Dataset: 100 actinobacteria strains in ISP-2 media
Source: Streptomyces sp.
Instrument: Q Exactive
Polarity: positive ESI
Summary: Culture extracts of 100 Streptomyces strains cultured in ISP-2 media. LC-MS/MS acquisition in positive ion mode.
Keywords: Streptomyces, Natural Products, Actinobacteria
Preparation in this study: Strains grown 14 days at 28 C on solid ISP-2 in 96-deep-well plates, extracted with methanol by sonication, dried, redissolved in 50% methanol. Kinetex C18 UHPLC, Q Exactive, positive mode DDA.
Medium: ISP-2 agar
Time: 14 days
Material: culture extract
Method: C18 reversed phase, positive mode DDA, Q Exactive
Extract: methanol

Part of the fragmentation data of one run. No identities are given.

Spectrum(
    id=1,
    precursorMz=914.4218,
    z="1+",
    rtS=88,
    msms={230.1135: 100, 301.1507: 57, 667.3038: 52, 586.2448: 51, 325.1501: 50, 343.1612: 42, 685.3156: 42, 396.1875: 38, 497.1992: 37, 657.3192: 34}
)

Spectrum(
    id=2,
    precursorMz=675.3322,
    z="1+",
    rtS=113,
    msms={332.1454: 100, 330.1411: 74, 384.1879: 48, 185.0922: 30, 259.1038: 28, 333.1487: 26, 412.1826: 24, 429.2092: 17, 229.1185: 17, 401.2149: 15}
)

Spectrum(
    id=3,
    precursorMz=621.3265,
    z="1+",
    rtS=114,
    msms={407.2290: 100, 213.1234: 49, 310.1762: 37, 408.2324: 14, 195.1128: 10, 126.0550: 5, 116.0708: 3, 129.1024: 3, 312.1548: 3, 214.1267: 3}
)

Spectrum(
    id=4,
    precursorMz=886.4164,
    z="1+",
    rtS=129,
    msms={670.3406: 100, 324.1554: 31, 671.3449: 18, 437.2394: 15, 653.3138: 13, 227.1027: 7, 551.2832: 7, 522.2192: 7, 409.2438: 6, 296.1604: 6}
)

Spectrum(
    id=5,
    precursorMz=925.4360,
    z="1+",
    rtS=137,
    msms={925.4370: 100, 512.2097: 17, 812.3536: 9, 795.3242: 4, 794.3416: 3, 415.1947: 3, 284.1247: 2, 397.1833: 2, 129.1023: 2, 229.1556: 1}
)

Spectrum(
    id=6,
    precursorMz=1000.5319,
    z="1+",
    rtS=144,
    msms={1000.5314: 100, 758.4045: 96, 584.3041: 85, 456.2089: 72, 227.1027: 54, 303.2027: 47, 328.1504: 45, 438.1982: 37, 310.1399: 33, 129.1022: 31}
)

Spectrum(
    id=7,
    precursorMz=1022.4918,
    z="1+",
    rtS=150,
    msms={1022.4903: 100, 512.2102: 13, 925.4352: 5, 907.4245: 5, 879.4343: 3, 397.1829: 2, 440.2260: 2, 794.3407: 2, 283.1407: 2, 415.1942: 2}
)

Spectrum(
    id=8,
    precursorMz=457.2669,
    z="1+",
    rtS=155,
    msms={229.1547: 100, 360.1918: 32, 263.1390: 22, 126.0550: 11, 195.1128: 9, 230.1583: 8, 229.1184: 6, 201.1234: 4, 361.1954: 4, 344.1814: 4}
)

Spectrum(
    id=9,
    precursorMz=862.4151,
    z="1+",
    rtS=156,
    msms={626.2776: 100, 513.1937: 89, 380.1564: 62, 269.1239: 55, 608.2676: 54, 215.1393: 48, 398.1671: 46, 498.2181: 39, 555.2427: 37, 739.3575: 37}
)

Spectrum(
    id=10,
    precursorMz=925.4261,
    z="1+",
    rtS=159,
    msms={539.2459: 100, 288.1190: 34, 482.2247: 16, 240.0979: 13, 298.1032: 13, 540.2484: 12, 315.1297: 12, 354.1650: 10, 258.1084: 9, 155.0816: 6}
)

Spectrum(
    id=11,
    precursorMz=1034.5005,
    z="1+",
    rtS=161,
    msms={456.1725: 100, 555.2410: 49, 474.1828: 46, 288.0826: 44, 387.1511: 37, 527.2089: 37, 626.2795: 32, 614.2420: 26, 458.1879: 24, 428.1777: 24}
)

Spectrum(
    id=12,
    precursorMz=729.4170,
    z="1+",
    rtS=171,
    msms={300.1553: 100, 399.2237: 90, 171.1127: 67, 143.1179: 45, 242.1499: 28, 371.2287: 26, 218.1136: 25, 200.1028: 19, 331.1977: 16, 201.0870: 16}
)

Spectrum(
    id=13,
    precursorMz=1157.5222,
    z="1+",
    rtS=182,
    msms={647.2785: 100, 511.2511: 33, 398.1670: 27, 284.1394: 25, 630.2516: 15, 396.2244: 14, 341.1607: 13, 648.2816: 11, 428.1928: 11, 256.1443: 10}
)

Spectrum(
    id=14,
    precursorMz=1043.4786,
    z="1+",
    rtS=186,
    msms={533.2353: 100, 511.2511: 48, 284.1394: 46, 398.1670: 42, 396.2242: 19, 256.1443: 17, 428.1929: 15, 283.1401: 14, 341.1608: 13, 483.2561: 13}
)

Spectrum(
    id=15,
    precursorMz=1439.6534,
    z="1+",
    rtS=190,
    msms={1439.6543: 100, 512.2093: 17, 159.9624: 6, 533.2383: 5, 907.4230: 5, 159.9567: 4, 622.0015: 4, 1199.5846: 4, 1161.5504: 3, 1215.4375: 3}
)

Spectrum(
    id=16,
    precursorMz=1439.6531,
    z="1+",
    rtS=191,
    msms={1439.6536: 100, 512.2095: 15, 159.9620: 5, 533.2385: 5, 413.3452: 4, 346.8173: 4, 173.1378: 4, 105.8713: 4, 208.0112: 4, 253.2468: 4}
)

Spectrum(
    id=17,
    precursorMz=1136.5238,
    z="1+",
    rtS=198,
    msms={825.4354: 100, 397.2083: 73, 284.1240: 58, 496.2766: 42, 369.2132: 24, 923.4124: 20, 625.3187: 20, 826.4382: 16, 610.3197: 14, 468.2815: 14}
)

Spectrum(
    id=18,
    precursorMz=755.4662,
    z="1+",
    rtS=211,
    msms={507.2925: 100, 525.3030: 84, 408.2243: 63, 426.2347: 51, 295.1401: 49, 606.3609: 48, 497.3080: 42, 624.3715: 36, 394.2085: 35, 462.2710: 34}
)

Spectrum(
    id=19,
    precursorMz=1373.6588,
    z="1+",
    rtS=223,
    msms={229.1547: 100, 440.2502: 43, 534.2195: 41, 212.1031: 38, 516.2086: 18, 934.4167: 14, 167.0814: 11, 821.3280: 10, 553.3320: 9, 314.1493: 8}
)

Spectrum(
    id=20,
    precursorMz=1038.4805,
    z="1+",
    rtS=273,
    msms={420.1071: 100, 519.1754: 66, 501.1653: 29, 402.0968: 24, 291.0645: 23, 242.1499: 21, 245.0768: 19, 389.2186: 15, 344.1454: 13, 473.1699: 12}
)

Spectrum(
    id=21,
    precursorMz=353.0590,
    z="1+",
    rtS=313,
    msms={254.0118: 100, 353.0591: 54, 144.0444: 38, 236.0012: 21, 210.0220: 19, 130.0652: 9, 255.0152: 5, 123.0804: 2, 145.0476: 2}
)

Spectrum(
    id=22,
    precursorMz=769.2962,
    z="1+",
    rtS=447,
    msms={459.0723: 100, 413.0669: 74, 769.2980: 26, 441.0620: 15, 460.0752: 12, 414.0703: 8, 415.0827: 6, 145.0971: 2, 311.2328: 2, 624.2227: 2}
)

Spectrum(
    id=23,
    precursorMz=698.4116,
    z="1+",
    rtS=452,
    msms={140.1069: 100, 129.1022: 58, 295.2380: 41, 155.0814: 20, 404.1820: 13, 277.2276: 10, 386.1714: 8, 316.1300: 6, 123.0415: 5, 296.2412: 4}
)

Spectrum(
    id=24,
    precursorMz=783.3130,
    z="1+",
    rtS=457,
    msms={473.0881: 100, 427.0826: 78, 783.3134: 30, 455.0771: 17, 474.0910: 13, 428.0858: 9, 429.0984: 4, 456.0821: 3, 353.0450: 3, 145.0970: 3}
)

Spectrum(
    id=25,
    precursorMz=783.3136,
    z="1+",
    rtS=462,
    msms={459.0724: 100, 413.0669: 74, 783.3137: 29, 441.0618: 16, 460.0752: 11, 414.0701: 8, 415.0824: 7, 325.2487: 2, 442.0652: 2, 638.2402: 2}
)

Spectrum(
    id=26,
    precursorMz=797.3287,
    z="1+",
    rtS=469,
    msms={473.0883: 100, 427.0826: 78, 797.3292: 29, 455.0775: 15, 474.0912: 13, 428.0857: 9, 429.0981: 5, 456.0816: 3, 652.2561: 3, 145.0972: 3}
)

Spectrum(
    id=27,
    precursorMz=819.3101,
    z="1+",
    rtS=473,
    msms={819.3112: 100, 481.0544: 32, 361.2464: 7, 345.2514: 5, 419.0532: 5, 482.0575: 3, 394.0460: 3, 378.0274: 2, 437.0637: 2, 453.0599: 2}
)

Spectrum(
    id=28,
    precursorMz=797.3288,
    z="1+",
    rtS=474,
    msms={459.0722: 100, 413.0668: 75, 797.3290: 29, 441.0617: 16, 460.0751: 12, 414.0697: 8, 415.0824: 6, 652.2554: 3, 431.0772: 3, 442.0647: 2}
)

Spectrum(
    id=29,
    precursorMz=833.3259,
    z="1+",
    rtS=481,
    msms={833.3268: 100, 495.0700: 29, 283.0189: 9, 361.2459: 8, 433.0686: 4, 345.2522: 3, 394.0461: 3, 496.0737: 3, 378.0277: 2, 123.0417: 2}
)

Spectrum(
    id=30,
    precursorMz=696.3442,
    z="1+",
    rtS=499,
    msms={581.2427: 100, 554.4845: 70, 637.3065: 31, 525.1808: 30, 555.4881: 27, 123.0416: 26, 123.0804: 20, 582.2462: 18, 113.0595: 11, 553.4807: 10}
)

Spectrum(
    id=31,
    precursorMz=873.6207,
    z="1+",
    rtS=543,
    msms={455.3130: 100, 441.2975: 98, 442.3011: 13, 456.3165: 11, 496.3388: 3, 482.3252: 3, 315.1571: 2}
)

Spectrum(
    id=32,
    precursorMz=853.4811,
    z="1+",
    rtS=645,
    msms={286.9904: 100, 853.4811: 37, 226.9515: 31, 240.9671: 25, 376.9421: 14, 362.9267: 8, 593.5508: 6, 271.0166: 5, 305.0008: 4, 158.9640: 4}
)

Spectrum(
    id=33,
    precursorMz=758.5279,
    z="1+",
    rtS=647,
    msms={715.4885: 100, 617.5107: 54, 164.0084: 30, 716.4910: 21, 443.2536: 19, 595.5280: 18, 758.5302: 17, 120.9661: 17, 347.2922: 15, 618.5135: 12}
)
